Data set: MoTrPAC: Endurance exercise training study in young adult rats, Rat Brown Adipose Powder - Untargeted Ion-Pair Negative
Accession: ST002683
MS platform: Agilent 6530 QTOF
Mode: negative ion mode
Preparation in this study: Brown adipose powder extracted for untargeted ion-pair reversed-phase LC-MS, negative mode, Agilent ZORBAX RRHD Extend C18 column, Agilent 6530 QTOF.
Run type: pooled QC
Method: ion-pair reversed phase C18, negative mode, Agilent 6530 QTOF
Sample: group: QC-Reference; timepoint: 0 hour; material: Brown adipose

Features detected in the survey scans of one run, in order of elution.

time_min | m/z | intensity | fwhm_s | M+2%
12.81 | 607.024 | 2.6e3 | 15 | -
12.81 | 459.022 | 2.3e3 | 12 | -
12.81 | 417.020 | 2.2e3 | 8 | -
12.82 | 423.010 | 3.7e3 | 43 | -
12.82 | 405.016 | 2.8e3 | 46 | -
12.82 | 491.023 | 2.5e3 | 28 | -
12.82 | 693.034 | 2.3e3 | 14 | -
12.84 | 509.034 | 2.9e3 | 19 | -
12.84 | 326.994 | 2.8e3 | 6 | -
12.84 | 447.017 | 2.6e3 | 49 | -
12.84 | 415.013 | 2.0e3 | 37 | -
12.84 | 427.021 | 1.8e3 | 15 | -
12.86 | 587.035 | 2.9e3 | 22 | -
12.86 | 503.024 | 2.8e3 | 33 | -
12.86 | 703.042 | 2.7e3 | 10 | -
12.86 | 409.007 | 2.2e3 | 18 | -
12.86 | 431.288 | 2.1e3 | 7 | -
12.86 | 681.027 | 2.1e3 | 10 | -
12.86 | 119.036 | 2.0e3 | 10 | -
12.86 | 359.008 | 1.9e3 | 8 | -
12.86 | 403.014 | 1.9e3 | 34 | -
12.87 | 557.031 | 2.9e3 | 29 | -
12.87 | 653.031 | 2.6e3 | 16 | -
12.87 | 477.031 | 2.3e3 | 8 | -
12.87 | 425.339 | 2.0e3 | 9 | -
12.87 | 596.031 | 1.8e3 | 12 | -
12.89 | 551.033 | 3.6e3 | 10 | -
12.89 | 481.023 | 3.2e3 | 23 | -
12.89 | 529.030 | 3.2e3 | 13 | -
12.89 | 363.009 | 2.0e3 | 8 | -
12.91 | 473.013 | 4.1e3 | 23 | -
12.91 | 559.027 | 3.0e3 | 10 | -
12.91 | 421.010 | 2.9e3 | 41 | -
12.91 | 521.030 | 2.6e3 | 33 | -
12.91 | 461.024 | 2.6e3 | 13 | -
12.92 | 511.030 | 3.5e3 | 24 | -
12.92 | 555.026 | 3.3e3 | 15 | -
12.92 | 553.030 | 3.2e3 | 23 | -
12.92 | 489.024 | 2.2e3 | 8 | -
12.92 | 400.245 | 2.2e3 | 5 | -
12.92 | 546.034 | 2.0e3 | 24 | -
12.92 | 526.028 | 1.9e3 | 15 | -
12.92 | 353.008 | 1.8e3 | 12 | -
12.94 | 593.030 | 3.2e3 | 19 | -
12.94 | 431.019 | 2.4e3 | 40 | -
12.94 | 439.014 | 2.1e3 | 29 | -
12.94 | 387.017 | 2.0e3 | 8 | -
12.94 | 500.025 | 1.8e3 | 10 | -
12.96 | 369.007 | 2.0e3 | 12 | -
12.96 | 472.010 | 2.0e3 | 18 | -
12.96 | 869.058 | 1.9e3 | 23 | -
12.96 | 831.040 | 1.8e3 | 8 | -
12.97 | 487.023 | 4.2e3 | 25 | -
12.97 | 681.038 | 3.6e3 | 12 | -
12.97 | 695.029 | 2.8e3 | 17 | 81
12.97 | 573.036 | 2.6e3 | 30 | -
12.97 | 451.019 | 2.5e3 | 17 | -
12.97 | 761.042 | 2.1e3 | 17 | -
12.97 | 385.008 | 1.9e3 | 6 | -
12.97 | 528.033 | 1.9e3 | 20 | -
12.99 | 533.027 | 4.5e3 | 18 | -
12.99 | 469.025 | 4.0e3 | 35 | -
12.99 | 437.017 | 3.2e3 | 22 | -
12.99 | 733.038 | 2.5e3 | 6 | -
12.99 | 397.011 | 2.4e3 | 17 | -
12.99 | 514.022 | 2.2e3 | 47 | -
12.99 | 580.019 | 1.8e3 | 14 | -
13.01 | 381.006 | 2.7e3 | 17 | -
13.01 | 1108.094 | 2.4e3 | 8 | -
13.01 | 369.002 | 2.4e3 | 17 | -
13.01 | 363.005 | 2.3e3 | 36 | -
13.01 | 530.029 | 2.0e3 | 16 | -
13.02 | 558.328 | 5.8e3 | 6 | -
13.02 | 597.028 | 4.3e3 | 18 | -
13.02 | 465.016 | 3.7e3 | 70 | -
13.02 | 539.028 | 3.3e3 | 18 | -
13.02 | 443.016 | 2.5e3 | 36 | -
13.02 | 582.030 | 2.3e3 | 18 | -
13.02 | 358.997 | 2.2e3 | 13 | -
13.02 | 538.019 | 2.2e3 | 6 | -
13.02 | 938.140 | 2.2e3 | 7 | -
13.02 | 357.003 | 2.1e3 | 31 | -
13.02 | 1023.116 | 2.0e3 | 7 | -
13.04 | 501.026 | 4.3e3 | 13 | -
13.04 | 428.277 | 3.7e3 | 7 | -
13.04 | 475.019 | 2.9e3 | 10 | -
13.04 | 520.027 | 2.2e3 | 14 | -
13.04 | 692.041 | 2.0e3 | 13 | -
13.06 | 591.035 | 4.2e3 | 26 | -
13.06 | 545.027 | 4.2e3 | 38 | -
13.06 | 515.025 | 3.7e3 | 36 | -
13.06 | 493.019 | 3.7e3 | 39 | -
13.06 | 799.045 | 2.8e3 | 17 | -
13.06 | 771.033 | 2.4e3 | 14 | -
13.06 | 413.011 | 2.4e3 | 14 | -
13.06 | 630.030 | 2.4e3 | 8 | -
13.06 | 544.030 | 2.2e3 | 16 | -
13.06 | 373.007 | 2.0e3 | 13 | -
13.06 | 506.020 | 2.0e3 | 35 | -
13.06 | 809.050 | 2.0e3 | 19 | -
13.07 | 531.021 | 4.8e3 | 45 | -
13.07 | 649.032 | 4.7e3 | 20 | -
13.07 | 455.017 | 4.3e3 | 30 | -
13.07 | 695.036 | 3.9e3 | 6 | -
13.07 | 401.338 | 3.8e3 | 7 | -
13.07 | 481.017 | 3.1e3 | 29 | -
13.07 | 343.260 | 3.1e3 | 6 | -
13.07 | 463.013 | 3.0e3 | 9 | -
13.07 | 576.030 | 2.6e3 | 25 | -
13.07 | 427.011 | 2.4e3 | 16 | -
13.07 | 405.009 | 2.3e3 | 18 | -
13.07 | 761.048 | 2.3e3 | 6 | -
13.07 | 417.016 | 2.2e3 | 17 | -
13.07 | 399.011 | 2.0e3 | 37 | -
13.09 | 527.027 | 4.1e3 | 37 | -
13.09 | 542.333 | 2.6e3 | 4 | -
13.09 | 417.004 | 2.3e3 | 29 | -
13.09 | 431.012 | 2.3e3 | 6 | -
13.09 | 342.997 | 2.2e3 | 6 | -
13.09 | 841.049 | 2.2e3 | 9 | -
13.09 | 356.997 | 2.0e3 | 6 | -
13.09 | 664.040 | 2.0e3 | 18 | -
13.09 | 618.032 | 1.9e3 | 11 | -
13.11 | 549.022 | 4.1e3 | 28 | -
13.11 | 332.182 | 3.0e3 | 4 | -
13.11 | 632.024 | 2.5e3 | 12 | -
13.12 | 385.271 | 5.6e3 | 6 | -
13.12 | 507.020 | 3.0e3 | 24 | -
13.12 | 594.029 | 2.3e3 | 17 | -
13.12 | 620.034 | 2.2e3 | 11 | -
13.12 | 566.023 | 2.0e3 | 13 | -
13.12 | 560.037 | 1.9e3 | 34 | -
13.14 | 251.096 | 7.3e3 | 5 | -
13.14 | 557.032 | 4.0e3 | 14 | -
13.14 | 616.035 | 2.5e3 | 20 | -
13.14 | 825.051 | 2.5e3 | 4 | -
13.14 | 387.012 | 2.3e3 | 13 | -
13.14 | 383.010 | 2.2e3 | 23 | -
13.14 | 722.040 | 1.9e3 | 8 | -
13.14 | 568.026 | 1.8e3 | 16 | -
13.16 | 611.030 | 5.7e3 | 47 | -
13.16 | 487.018 | 5.0e3 | 24 | -
13.16 | 529.021 | 4.6e3 | 26 | -
13.16 | 439.009 | 3.0e3 | 33 | -
13.16 | 453.012 | 2.9e3 | 56 | -
13.16 | 425.008 | 2.8e3 | 15 | -
13.16 | 461.016 | 2.6e3 | 35 | -
13.16 | 837.042 | 2.5e3 | 16 | -
13.16 | 676.036 | 2.4e3 | 20 | -
13.16 | 861.044 | 2.3e3 | 16 | -
13.16 | 395.007 | 2.2e3 | 31 | -
13.16 | 502.020 | 2.0e3 | 40 | -
13.16 | 764.039 | 1.9e3 | 11 | -
13.16 | 500.016 | 1.9e3 | 26 | -
13.17 | 547.023 | 5.3e3 | 39 | -
13.17 | 378.153 | 5.1e3 | 6 | -
13.17 | 503.016 | 3.8e3 | 24 | -
13.17 | 441.007 | 3.7e3 | 54 | -
13.17 | 483.010 | 3.7e3 | 40 | -
13.17 | 495.023 | 3.7e3 | 21 | -
13.17 | 469.017 | 3.5e3 | 19 | -
13.17 | 485.013 | 3.5e3 | 49 | -
13.17 | 433.010 | 3.3e3 | 27 | -
13.17 | 375.179 | 3.1e3 | 6 | -
13.17 | 493.023 | 2.9e3 | 8 | -
13.17 | 606.036 | 2.5e3 | 20 | -
13.17 | 586.027 | 2.2e3 | 18 | -
13.17 | 696.034 | 2.2e3 | 8 | -
13.17 | 618.022 | 2.1e3 | 6 | -
13.17 | 344.244 | 1.9e3 | 6 | -
13.19 | 533.021 | 5.3e3 | 21 | -
13.19 | 445.010 | 2.9e3 | 29 | -
13.19 | 161.914 | 2.3e3 | 35 | -
13.21 | 617.031 | 4.9e3 | 27 | -
13.21 | 527.014 | 4.8e3 | 40 | -
13.21 | 499.018 | 3.7e3 | 64 | -
13.21 | 835.044 | 3.6e3 | 15 | -
13.21 | 807.038 | 3.3e3 | 22 | -
13.21 | 869.054 | 3.1e3 | 26 | -
13.21 | 392.999 | 2.9e3 | 7 | -
13.21 | 821.038 | 2.9e3 | 17 | -
13.22 | 575.029 | 5.2e3 | 30 | -
13.22 | 473.008 | 4.6e3 | 35 | -
13.22 | 511.016 | 4.3e3 | 26 | -
13.22 | 695.040 | 4.2e3 | 8 | -
13.22 | 489.013 | 3.5e3 | 35 | -
13.22 | 475.013 | 2.7e3 | 12 | -
13.22 | 831.045 | 2.5e3 | 15 | -
13.22 | 449.011 | 2.5e3 | 16 | -
13.22 | 562.034 | 2.3e3 | 25 | -
13.22 | 879.050 | 2.3e3 | 15 | -
13.22 | 684.049 | 2.2e3 | 11 | -
13.22 | 708.037 | 2.1e3 | 15 | -
13.22 | 919.045 | 1.9e3 | 19 | -
13.22 | 572.027 | 1.9e3 | 29 | -
13.24 | 519.024 | 5.2e3 | 34 | -
13.24 | 713.028 | 4.3e3 | 19 | -
13.24 | 564.027 | 3.1e3 | 43 | -
13.24 | 403.008 | 2.2e3 | 23 | -
13.24 | 698.052 | 2.1e3 | 19 | -
